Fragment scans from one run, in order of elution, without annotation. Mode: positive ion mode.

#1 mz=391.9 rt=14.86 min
productMz <- c(362.7, 333.3, 279.7, 278.7, 260.4, 259.7, 258.9, 180.7, 167.6, 166.7, 166.0, 150.0, 148.9, 112.4)
abundance <- c(2, 3, 6, 88, 22, 7, 3, 3, 3, 43, 3, 2, 100, 4)

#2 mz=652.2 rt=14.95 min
productMz <- c(652.0, 635.3, 623.2, 609.4, 595.2, 594.1, 590.1, 559.0, 528.6, 471.7, 383.0)
abundance <- c(100, 88, 48, 27, 12, 5, 45, 39, 57, 32, 23)

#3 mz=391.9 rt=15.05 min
productMz <- c(383.4, 279.6, 278.7, 278.0, 277.4, 260.3, 259.4, 166.6, 148.9, 112.4)
abundance <- c(2, 3, 100, 6, 2, 40, 3, 38, 93, 5)

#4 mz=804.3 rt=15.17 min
productMz <- c(796.8, 785.8, 784.8, 776.6, 775.8, 761.6, 745.9, 723.7, 657.1, 639.1, 620.8, 610.9, 575.0, 559.9, 489.0, 466.2, 410.8, 238.8)
abundance <- c(53, 56, 77, 69, 62, 39, 67, 100, 35, 32, 56, 72, 50, 57, 75, 94, 32, 31)

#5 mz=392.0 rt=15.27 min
productMz <- c(279.6, 278.7, 260.3, 259.4, 258.8, 255.6, 180.6, 167.7, 166.7, 149.9, 148.9, 112.5)
abundance <- c(9, 100, 38, 2, 2, 3, 5, 3, 59, 4, 97, 4)

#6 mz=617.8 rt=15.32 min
productMz <- c(608.9, 603.6, 601.0, 599.3, 597.9, 575.2, 543.6, 519.2, 502.2, 499.0, 295.8, 209.5)
abundance <- c(23, 100, 76, 11, 11, 63, 25, 11, 15, 52, 16, 13)

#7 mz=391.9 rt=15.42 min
productMz <- c(279.6, 278.7, 260.3, 180.4, 167.9, 166.7, 165.9, 162.9, 150.0, 148.9, 112.5)
abundance <- c(3, 83, 38, 3, 4, 46, 3, 3, 3, 100, 4)

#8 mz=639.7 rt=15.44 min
productMz <- c(631.0, 623.1, 622.3, 610.8, 602.1, 597.9, 596.3, 581.5, 537.9, 523.7, 521.7, 513.3, 511.2, 496.7, 331.1, 244.9, 217.6)
abundance <- c(31, 87, 9, 82, 37, 100, 33, 40, 15, 66, 27, 21, 9, 36, 14, 68, 25)

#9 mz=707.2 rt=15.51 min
productMz <- c(707.1, 697.3, 677.3, 663.2, 657.3, 640.9, 634.4, 626.7, 624.7, 596.0, 594.1, 592.0, 579.7, 577.0, 543.1, 504.4, 490.9, 439.7)
abundance <- c(79, 100, 33, 28, 34, 55, 28, 21, 25, 18, 48, 20, 20, 67, 23, 52, 21, 42)

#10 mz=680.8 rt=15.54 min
productMz <- c(681.0, 664.1, 663.2, 637.7, 632.0, 608.8, 582.5, 579.2, 564.2, 551.2, 549.0, 544.5, 522.1, 521.0, 406.0, 244.7)
abundance <- c(81, 39, 100, 9, 22, 22, 45, 5, 12, 68, 41, 44, 35, 71, 30, 20)

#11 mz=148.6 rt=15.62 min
productMz <- c(148.7, 134.6, 133.9, 133.2, 130.8, 129.6, 116.5, 104.8, 84.7)
abundance <- c(53, 32, 4, 3, 19, 18, 100, 21, 7)

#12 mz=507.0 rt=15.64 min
productMz <- c(498.7, 498.0, 497.3, 483.7, 463.0, 461.5, 459.1, 458.5, 450.0, 442.7, 431.5, 423.9, 422.4, 419.1, 394.8, 384.9, 382.7, 376.8)
abundance <- c(15, 32, 77, 24, 37, 33, 14, 34, 45, 100, 24, 27, 19, 15, 21, 35, 30, 25)

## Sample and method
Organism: Pseudomonas aeruginosa
MS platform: LCQ Advantage
Strain: PA14
Treatment: taurolithocholic acid (TLCA)
Project: Biofilm inhibitor taurolithocholic acid alters colony morphology, specialized metabolism, and virulence of Pseudomonas aeruginosa
Tags: Bile acids, biofilms, taurolithocholic acid
